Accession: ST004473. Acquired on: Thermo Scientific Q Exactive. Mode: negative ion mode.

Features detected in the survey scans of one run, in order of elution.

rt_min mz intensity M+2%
17.40 494.995 3.8e5 -
17.40 886.964 3.8e5 -
17.40 171.028 3.2e5 -
17.40 621.999 2.9e5 -
17.40 124.002 2.5e5 -
17.40 926.966 1.0e6 -
17.40 624.484 5.3e5 -
17.40 659.002 4.8e5 -
17.40 735.507 4.2e5 -
17.40 915.486 3.7e5 -
17.40 451.988 3.4e5 -
17.40 744.013 3.3e5 -
17.40 262.877 2.8e5 -
17.40 636.043 2.7e5 -
17.40 99.038 2.2e5 -
17.41 472.037 4.6e5 -
17.41 344.811 2.3e5 -
17.41 833.484 6.3e5 -
17.41 331.000 2.6e5 -
17.42 788.490 3.8e5 -
17.42 878.961 3.6e5 -
17.42 513.488 3.4e5 -
17.42 520.974 2.8e5 -
17.42 305.223 6.7e5 -
17.42 763.962 2.4e5 -
17.43 694.506 4.6e5 -
17.43 591.971 4.5e5 -
17.43 653.505 4.1e5 -
17.43 551.444 3.5e5 -
17.43 712.964 3.5e5 -
17.43 606.970 3.3e5 -
17.43 203.033 3.1e5 -
17.43 345.220 2.9e5 -
17.43 387.271 1.4e6 -
17.43 874.485 6.4e5 -
17.43 797.542 5.9e5 -
17.43 715.540 4.8e5 -
17.43 904.984 4.6e5 -
17.43 776.510 4.3e5 -
17.43 756.981 4.1e5 -
17.43 829.990 3.3e5 -
17.43 263.148 3.2e5 -
17.43 846.029 2.7e5 -
17.44 280.979 9.1e5 -
17.44 703.012 3.1e5 -
17.44 636.465 3.0e5 -
17.44 985.507 3.0e5 -
17.44 261.979 2.8e5 -
17.44 82.003 5.8e5 -
17.45 561.976 5.1e5 -
17.45 932.025 5.1e5 -
17.45 386.740 4.3e5 -
17.45 710.979 3.4e5 -
17.45 860.938 3.1e5 -
17.45 811.948 2.6e5 -
17.45 862.506 6.7e5 -
17.45 455.014 5.9e5 -
17.45 718.468 4.9e5 -
17.45 796.960 4.6e5 -
17.45 365.964 4.1e5 -
17.45 307.997 3.6e5 -
17.45 967.968 3.4e5 -
17.45 606.943 2.2e5 -
17.46 510.025 1.1e6 -
17.46 778.992 9.8e5 -
17.46 616.997 5.6e5 -
17.46 142.325 5.1e5 -
17.46 139.726 4.7e5 -
17.46 605.017 4.3e5 -
17.46 795.975 4.0e5 -
17.46 973.028 4.0e5 -
17.46 677.466 3.7e5 -
17.46 833.981 3.6e5 -
17.46 633.538 3.1e5 -
17.46 633.979 2.8e5 -
17.46 841.471 2.7e5 -
17.46 387.265 1.3e6 -
17.46 469.350 6.5e5 -
17.46 838.544 5.0e5 -
17.46 387.315 4.8e5 -
17.46 472.037 4.2e5 -
17.46 863.007 3.3e5 -
17.46 794.966 3.3e5 -
17.46 893.952 3.2e5 -
17.46 227.087 2.8e5 -
17.47 554.991 4.9e5 -
17.47 542.480 3.6e5 -
17.47 141.074 7.7e5 -
17.47 769.023 4.3e5 -
17.47 751.980 3.5e5 -
17.48 127.997 1.5e6 -
17.48 759.967 3.8e5 -
17.48 591.993 3.3e5 -
17.49 444.985 4.3e5 -
17.49 304.817 7.5e5 -
17.49 714.956 5.4e5 -
17.49 685.977 4.9e5 -
17.49 919.983 4.1e5 -
17.49 674.539 3.5e5 -
17.49 882.474 3.4e5 -
17.49 97.027 3.3e5 -
17.49 636.494 2.8e5 -
17.50 222.893 9.1e5 -
17.50 669.479 6.8e5 -
17.50 903.507 5.7e5 -
17.50 451.989 3.8e5 -
17.50 643.979 3.8e5 -
17.50 546.474 3.3e5 -
17.50 945.006 2.9e5 -
17.50 750.980 1.5e6 -
17.50 885.966 6.3e5 -
17.50 594.963 5.5e5 -
17.50 646.018 5.1e5 -
17.50 851.025 4.6e5 -
17.50 583.482 4.6e5 -
17.50 841.972 3.9e5 -
17.50 550.619 3.6e5 -
17.50 956.488 3.3e5 -
17.50 592.976 3.0e5 -
17.50 853.452 2.7e5 -
17.51 821.503 7.4e5 -
17.51 692.973 7.2e5 -
17.51 139.727 4.1e5 -
17.51 676.992 4.0e5 -
17.51 652.961 3.9e5 -
17.51 125.993 3.0e5 -
17.51 139.731 2.2e5 -
17.52 468.704 7.1e5 -
17.52 799.045 5.4e5 -
17.52 522.011 3.8e5 -
17.52 262.876 3.1e5 -
17.52 874.486 5.1e5 -
17.52 845.466 4.2e5 -
17.52 534.995 4.0e5 -
17.52 804.463 3.5e5 -
17.52 488.984 2.9e5 -
17.53 756.542 5.2e5 -
17.53 899.012 4.2e5 -
17.53 713.972 3.8e5 -
17.53 143.108 3.5e5 -
17.53 805.029 2.8e5 -
17.53 728.022 6.4e5 -
17.53 735.507 6.3e5 -
17.53 927.970 2.9e5 -
17.54 386.783 1.4e6 -
17.54 873.985 1.1e6 -
17.54 82.003 7.2e5 -
17.54 665.485 6.7e5 -
17.54 674.538 4.5e5 -
17.54 387.313 4.5e5 -
17.54 674.976 3.3e5 -
17.54 156.928 2.9e5 -
17.54 645.517 1.5e6 -
17.54 635.963 7.5e5 -
17.54 792.983 5.0e5 -
17.54 803.963 4.6e5 -
17.54 940.013 4.5e5 -
17.54 662.011 3.7e5 -
17.54 183.014 3.3e5 -
17.55 469.360 6.0e5 -
17.55 887.030 3.6e5 -
17.55 892.028 2.8e5 -
17.55 106.041 8.5e5 -
17.55 82.003 6.9e5 -
17.55 103.040 3.9e5 -
17.56 100.010 4.5e5 -
17.56 726.982 3.4e5 -
17.56 142.321 3.1e5 -
17.56 139.730 3.1e5 -
17.56 387.267 1.5e6 -
17.56 739.501 1.3e6 -
17.56 196.983 4.5e5 -
17.56 563.515 4.4e5 -
17.56 767.982 3.0e5 -
17.56 447.967 2.9e5 -
17.56 181.087 2.7e5 -
17.57 469.350 6.7e5 -
17.57 833.484 6.6e5 -
17.57 603.973 4.8e5 -
17.57 551.446 3.4e5 -
17.57 840.971 1.1e6 -
17.57 644.975 6.6e5 -
17.57 962.048 5.2e5 -
17.57 101.024 3.5e5 -
17.57 774.977 3.3e5 -
17.57 940.515 3.1e5 -
17.57 633.537 2.9e5 -
17.57 734.970 2.7e5 -
17.58 78.959 1.1e6 -
17.58 665.984 7.4e5 -
17.58 308.031 5.8e5 -
17.58 616.999 5.5e5 -
17.58 841.471 5.0e5 -
17.58 870.993 3.5e5 -
17.58 693.963 3.4e5 -
17.58 810.024 3.3e5 -
17.58 226.028 2.9e5 -
17.58 662.009 2.6e5 -
17.58 852.952 6.3e5 -
17.58 183.014 4.2e5 -
17.58 550.619 4.1e5 -
17.58 636.994 3.4e5 -
17.58 886.466 3.3e5 -
17.58 141.956 2.9e5 -
17.58 424.983 2.7e5 -
17.59 386.787 1.5e6 -
17.59 858.011 9.1e5 -
17.59 635.963 7.3e5 -
17.59 944.008 7.2e5 -
17.59 468.709 7.0e5 -
17.59 305.230 6.9e5 -
17.59 141.234 6.0e5 -
17.59 794.966 4.3e5 -
17.59 389.006 4.3e5 -
17.59 282.975 3.6e5 -
17.59 97.027 3.4e5 -
17.59 626.944 3.2e5 -
17.59 542.480 3.2e5 -
17.60 676.965 7.2e5 -
17.60 717.015 6.6e5 -
17.60 879.545 4.2e5 -
17.60 606.942 4.1e5 -
17.60 236.065 3.2e5 -
17.60 799.969 8.7e5 -
17.60 932.527 5.1e5 -
17.60 576.998 4.6e5 -
17.60 602.976 4.5e5 -
17.60 865.999 3.3e5 -
17.61 777.009 5.4e5 -
17.61 805.529 5.3e5 -
17.61 504.971 4.2e5 -
17.61 783.995 3.5e5 -
17.61 911.495 3.5e5 -
17.61 986.010 9.1e5 -
17.61 587.476 4.2e5 -
17.61 881.047 3.9e5 -
17.61 654.003 2.9e5 -
17.62 747.488 6.6e5 -
17.62 899.513 4.2e5 -
17.62 263.148 2.3e5 -
17.62 387.267 1.5e6 -
17.62 222.891 9.1e5 -
17.62 469.351 8.2e5 -
17.62 928.032 3.8e5 -
17.62 197.049 3.5e5 -
17.62 225.994 3.1e5 -
17.62 927.976 2.5e5 -
17.63 787.989 1.2e6 -
17.63 698.999 6.4e5 -
17.63 922.973 5.1e5 -
17.63 387.322 3.8e5 -
17.63 563.515 3.8e5 -
17.63 860.936 3.4e5 -
17.63 725.952 3.4e5 -
17.63 766.955 3.3e5 -
17.63 837.479 3.0e5 -
17.63 910.992 9.5e5 -
17.63 512.986 9.4e5 -
17.63 758.967 7.9e5 -
17.63 541.979 7.8e5 -
17.63 710.480 6.9e5 -
17.63 837.980 5.6e5 -
17.63 551.443 4.4e5 -
17.63 633.538 4.0e5 -
17.63 451.988 3.5e5 -
17.64 821.504 8.3e5 -
17.64 624.484 7.0e5 -
17.64 770.948 6.7e5 -
17.64 493.492 3.9e5 -
17.64 848.956 3.4e5 -
17.64 525.999 3.4e5 -
17.64 981.015 3.3e5 -
17.64 142.323 4.4e5 -
17.64 967.968 3.2e5 -
17.64 775.970 3.0e5 -
17.65 610.970 1.2e6 -
17.65 887.030 4.8e5 -
17.65 824.996 4.6e5 -
17.65 662.011 3.8e5 -
17.65 647.973 3.4e5 -
17.65 304.822 8.7e5 -
17.65 612.002 7.2e5 -
17.65 795.975 5.4e5 -
17.65 386.740 4.7e5 -
17.65 863.006 4.1e5 -
17.65 772.016 3.7e5 -
17.66 694.005 1.5e6 -
17.66 803.963 5.9e5 -
17.66 723.026 4.3e5 -
17.66 643.979 4.2e5 -
17.66 923.975 4.2e5 -
17.66 101.061 3.5e5 -
17.66 726.980 3.5e5 -
17.66 774.975 3.2e5 -
17.66 665.485 8.2e5 -
17.66 468.702 7.6e5 -
17.66 706.487 6.9e5 -
17.66 635.992 6.7e5 -
17.66 713.972 5.9e5 -
17.66 822.979 5.2e5 -
17.66 903.507 5.1e5 -
17.66 955.987 4.6e5 -
17.66 756.980 3.4e5 -
17.66 833.982 2.4e5 -
17.67 386.783 1.6e6 -
17.67 659.001 7.2e5 -
17.67 688.945 4.9e5 -
17.67 550.616 4.1e5 -
17.67 630.960 3.7e5 -
17.67 521.969 3.5e5 -
17.67 621.008 3.3e5 -
17.67 140.009 2.9e5 -
17.67 595.491 2.2e5 -
17.67 106.041 5.9e5 -
17.67 120.038 4.0e5 -
17.68 616.998 7.7e5 -
17.68 715.540 6.8e5 -
17.68 788.490 5.9e5 -
17.68 942.940 4.4e5 -
17.68 660.989 3.2e5 -
17.68 669.479 5.7e5 -
17.68 129.056 5.1e5 -
17.68 865.998 3.2e5 -
17.68 911.994 3.1e5 -
17.69 304.817 7.8e5 -
17.69 858.512 6.4e5 -
17.69 756.542 6.1e5 -
17.69 631.969 4.9e5 -
17.69 879.546 4.5e5 -
17.69 742.993 4.2e5 -
17.69 846.531 3.6e5 -
17.69 616.496 1.7e6 -
17.69 796.962 5.9e5 -
17.69 878.962 3.8e5 -
17.70 602.976 6.3e5 -
17.70 714.956 5.3e5 -
17.70 818.010 4.6e5 -
17.70 537.017 3.9e5 -
17.70 877.977 3.2e5 -
17.70 904.008 1.3e6 -
17.70 223.147 9.5e5 -
17.70 469.351 8.4e5 -
17.70 387.315 5.3e5 -
17.70 551.444 4.6e5 -
17.70 554.040 4.3e5 -
17.70 725.954 4.0e5 -
17.70 612.503 3.4e5 -
17.71 387.267 1.6e6 -
17.71 751.482 7.8e5 -
17.71 717.966 7.5e5 -
17.71 390.034 6.7e5 -
17.71 881.971 6.2e5 -
17.71 838.544 5.3e5 -
17.71 781.003 5.2e5 -
17.71 944.507 4.8e5 -
17.71 919.983 4.8e5 -
17.71 544.941 3.8e5 -
17.71 952.494 3.2e5 -
17.71 142.321 3.0e5 -
17.71 824.997 4.1e5 -
17.72 862.004 1.4e6 -
17.72 386.734 4.8e5 -
17.72 703.013 4.7e5 -
17.72 721.958 3.7e5 -
17.72 698.499 1.3e6 -
17.72 850.525 1.0e6 -
17.72 728.022 5.9e5 -
17.72 462.938 4.8e5 -
17.72 605.016 4.4e5 -
17.73 891.025 1.3e6 -
17.73 780.503 1.1e6 -
17.73 143.023 1.1e6 -
17.73 914.986 7.4e5 -
17.73 887.031 5.6e5 -
17.73 624.982 4.5e5 -
17.73 587.475 4.4e5 -
17.73 387.321 4.2e5 -
17.73 685.976 3.9e5 -
17.73 859.012 3.8e5 -
17.73 167.065 3.0e5 -
17.73 635.041 1.8e6 -
17.73 809.524 1.1e6 -
17.73 832.983 1.1e6 -
17.73 862.506 8.0e5 -
17.73 840.971 6.9e5 -
17.73 777.010 5.2e5 -
17.73 592.029 5.1e5 -
17.73 920.546 4.6e5 -
17.73 899.513 4.4e5 -
17.73 973.529 3.9e5 -
17.73 142.085 2.5e5 -
17.74 829.490 5.3e5 -
17.74 526.988 3.7e5 -
17.74 644.975 5.8e5 -
17.74 563.514 5.3e5 -
17.75 882.474 4.4e5 -
17.75 973.028 4.4e5 -
17.75 550.617 4.0e5 -
17.75 712.964 3.5e5 -
17.75 759.970 3.2e5 -
